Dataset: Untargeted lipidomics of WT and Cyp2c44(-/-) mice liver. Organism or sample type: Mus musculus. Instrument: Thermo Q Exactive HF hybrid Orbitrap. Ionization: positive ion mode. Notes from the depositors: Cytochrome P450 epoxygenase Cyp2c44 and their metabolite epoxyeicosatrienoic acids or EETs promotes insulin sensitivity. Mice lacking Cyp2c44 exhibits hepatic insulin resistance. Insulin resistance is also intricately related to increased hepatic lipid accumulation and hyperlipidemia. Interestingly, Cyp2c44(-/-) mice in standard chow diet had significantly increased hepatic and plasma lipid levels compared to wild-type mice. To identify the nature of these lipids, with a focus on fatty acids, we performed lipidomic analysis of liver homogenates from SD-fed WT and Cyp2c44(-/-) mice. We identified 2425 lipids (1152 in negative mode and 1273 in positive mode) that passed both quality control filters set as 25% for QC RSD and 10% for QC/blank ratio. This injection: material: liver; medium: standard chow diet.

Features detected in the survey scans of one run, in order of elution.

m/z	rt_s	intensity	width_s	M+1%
569.4563	573	1.1e6	6	-
736.6460	574	7.4e6	5	50
203.4109	574	3.7e6	4	-
842.6671	574	2.9e6	4	-
203.4169	574	2.0e6	5	-
855.6878	574	1.9e6	4	54
535.3778	574	1.8e6	4	-
467.3147	574	1.8e6	4	-
645.4878	574	1.7e6	4	-
603.4406	574	1.6e6	4	-
577.4250	574	1.5e6	4	-
441.3001	574	1.3e6	4	-
806.6894	574	1.3e6	5	-
710.6305	574	9.7e5	5	-
676.6610	574	9.7e5	5	-
663.5717	575	9.6e6	4	47
914.7817	575	6.7e6	6	63
1493.0187	575	6.1e6	6	104
862.7525	575	2.2e6	5	75
638.6451	575	1.6e6	4	-
860.8803	575	1.5e6	4	-
844.6742	575	1.3e6	5	-
680.5968	575	1.2e6	6	-
800.6785	575	1.1e6	5	-
846.8653	575	9.3e5	5	63
1018.7858	576	6.5e6	5	79
938.7826	576	5.7e6	8	64
910.7515	576	4.4e6	4	80
980.7694	576	3.7e6	6	64
295.2267	576	3.4e6	4	-
1576.3648	576	2.6e6	3	-
893.7943	576	2.2e6	7	-
918.8110	576	1.8e6	5	-
774.6625	576	1.8e6	5	67
884.7368	576	1.7e6	5	-
820.8499	576	1.2e6	4	-
832.7096	576	1.2e6	5	53
918.9240	576	1.2e6	11	-
540.4480	576	1.1e6	25	-
866.7771	576	1.1e6	4	-
558.4603	576	1.1e6	11	-
961.7704	576	1.1e6	3	-
248.1882	576	1.0e6	4	-
1456.0049	576	9.5e5	3	-
750.6619	577	3.6e6	4	48
928.7405	577	1.6e6	4	70
383.3304	577	1.2e6	6	-
235.6844	577	1.1e6	7	-
967.8156	577	9.8e5	14	-
874.7266	578	6.2e6	5	56
1443.0024	578	5.0e6	5	84
1044.8009	578	2.9e6	4	69
790.8394	578	2.7e6	9	51
724.6461	578	2.4e6	4	44
900.7427	578	1.2e6	4	-
1070.8162	578	1.1e6	4	-
1416.9852	578	1.1e6	4	101
539.4807	578	9.9e5	5	-
878.7251	579	7.8e6	5	65
601.5189	579	7.0e6	5	45
653.6596	579	6.6e6	7	-
1451.9901	579	4.3e6	5	105
851.6933	579	2.2e6	5	-
826.6931	579	1.6e6	6	76
627.5354	579	1.5e6	5	52
1479.0116	579	1.0e6	5	-
954.7542	580	6.6e6	5	61
904.7412	580	4.9e6	6	63
930.7548	580	4.6e6	9	72
203.1792	580	3.7e6	5	-
646.6502	580	2.7e6	5	46
680.6555	580	2.5e6	5	34
696.6505	580	1.7e6	5	42
722.6653	580	1.1e6	5	41
1521.0493	580	9.8e5	4	-
610.6141	581	6.5e6	5	41
828.7100	581	3.7e6	10	66
942.8009	581	3.2e6	4	-
940.7959	581	3.1e6	14	-
852.7070	581	3.1e6	7	58
539.4452	581	2.7e6	18	-
654.6394	581	2.7e6	5	42
776.6778	581	2.5e6	7	59
790.5384	581	1.8e6	6	-
268.2139	581	1.2e6	14	-
229.9426	581	1.2e6	8	-
916.7967	582	9.1e6	6	64
738.6612	582	7.9e6	5	47
764.5239	582	4.3e6	5	46
802.6931	582	3.8e6	8	59
864.7675	582	3.8e6	6	52
497.4706	582	3.5e6	4	-
902.9312	582	2.9e6	4	76
834.7199	582	2.4e6	5	77
229.6845	582	2.4e6	7	-
430.3754	582	1.9e6	16	-
525.5019	582	1.8e6	4	-
229.6919	582	1.7e6	7	-
888.9132	582	1.6e6	7	75
229.9353	582	1.6e6	7	-
1046.8139	582	1.4e6	7	-
236.1881	583	5.0e6	5	-
860.7378	583	3.7e6	5	58
236.1958	583	3.4e6	5	-
300.9902	583	3.4e6	10	-
236.4389	583	3.4e6	5	-
236.4466	583	2.4e6	5	-
983.7901	583	2.0e6	8	-
937.6163	583	1.6e6	8	-
636.6653	583	1.5e6	5	-
952.0099	583	1.3e6	8	-
793.7004	583	1.3e6	5	-
960.9718	583	1.2e6	8	67
953.0266	583	1.0e6	6	-
938.6057	583	1.0e6	6	-
223.1807	583	9.3e5	6	-
854.7257	584	6.5e6	9	56
956.7695	584	6.1e6	9	65
553.4960	584	3.1e6	5	50
213.1634	584	3.0e6	6	-
201.1633	584	2.6e6	5	-
242.1880	584	2.4e6	9	-
678.6766	584	2.3e6	5	43
242.1959	584	1.6e6	8	-
242.4389	584	1.5e6	9	-
945.2975	584	1.3e6	5	-
242.4467	584	1.3e6	7	-
227.1791	584	1.1e6	6	-
862.8944	584	1.1e6	5	-
445.3668	584	1.1e6	25	-
1498.0522	585	6.1e6	6	48
1445.0178	585	4.4e6	5	96
268.1347	585	1.9e6	5	-
270.3241	585	1.9e6	5	-
552.4871	585	1.6e6	9	-
1455.0110	585	1.4e6	4	-
778.6928	586	5.4e6	5	53
752.6748	586	1.6e6	4	56
378.2117	586	1.1e6	19	-
257.2259	586	1.1e6	5	-
285.2210	587	9.2e6	6	20
1022.8160	587	8.6e6	6	71
804.7097	587	6.4e6	6	62
267.2107	587	5.8e6	16	-
429.3720	587	5.7e6	23	-
832.8864	587	5.1e6	5	70
958.7817	587	4.4e6	7	70
964.7972	587	2.9e6	6	81
982.7820	587	2.8e6	10	-
242.6917	587	2.0e6	4	-
525.4559	587	1.5e6	11	-
551.4817	587	1.3e6	16	-
242.9427	587	1.3e6	5	-
217.1809	587	1.3e6	6	-
242.6993	587	1.2e6	5	-
901.4255	587	9.1e5	8	-
217.1873	587	9.0e5	6	-
892.7968	588	7.3e6	5	59
203.1791	588	4.4e6	5	-
223.6845	588	3.2e6	8	-
369.3510	588	2.7e6	4	17
223.6915	588	2.1e6	8	-
866.7768	588	2.0e6	5	52
930.9620	588	1.8e6	6	-
984.7991	588	1.6e6	9	65
303.2316	588	5.1e6	10	27
944.9726	588	1.9e6	6	62
223.9354	588	1.9e6	8	-
223.9424	588	1.3e6	9	-
766.6939	589	5.5e6	5	55
236.6917	589	3.7e6	6	-
862.7542	589	3.4e6	5	55
236.9427	589	2.6e6	6	-
236.6994	589	2.5e6	6	-
947.9013	589	2.1e6	5	-
569.4929	589	1.9e6	17	60
236.9503	589	1.8e6	6	-
1448.0308	589	1.5e6	7	-
752.6330	590	4.8e6	4	70
913.8960	590	3.7e6	5	69
927.7245	590	3.6e6	5	-
921.2574	590	2.8e6	5	-
928.7406	590	2.5e6	4	-
890.1628	590	1.6e6	8	-
954.0387	590	1.4e6	5	-
939.6185	590	1.4e6	4	-
903.4542	590	1.3e6	5	-
946.2535	590	1.1e6	5	-
864.4312	590	1.1e6	4	-
891.1510	590	9.7e5	5	-
230.1883	591	9.5e6	5	-
230.1956	591	6.9e6	5	-
230.4390	591	6.1e6	5	-
230.4464	591	4.3e6	5	-
889.7722	591	4.0e6	5	-
920.2585	591	2.9e6	4	-
927.7847	591	2.8e6	3	-
913.8387	591	2.7e6	4	-
928.7993	591	1.8e6	4	-
914.8310	591	1.7e6	5	-
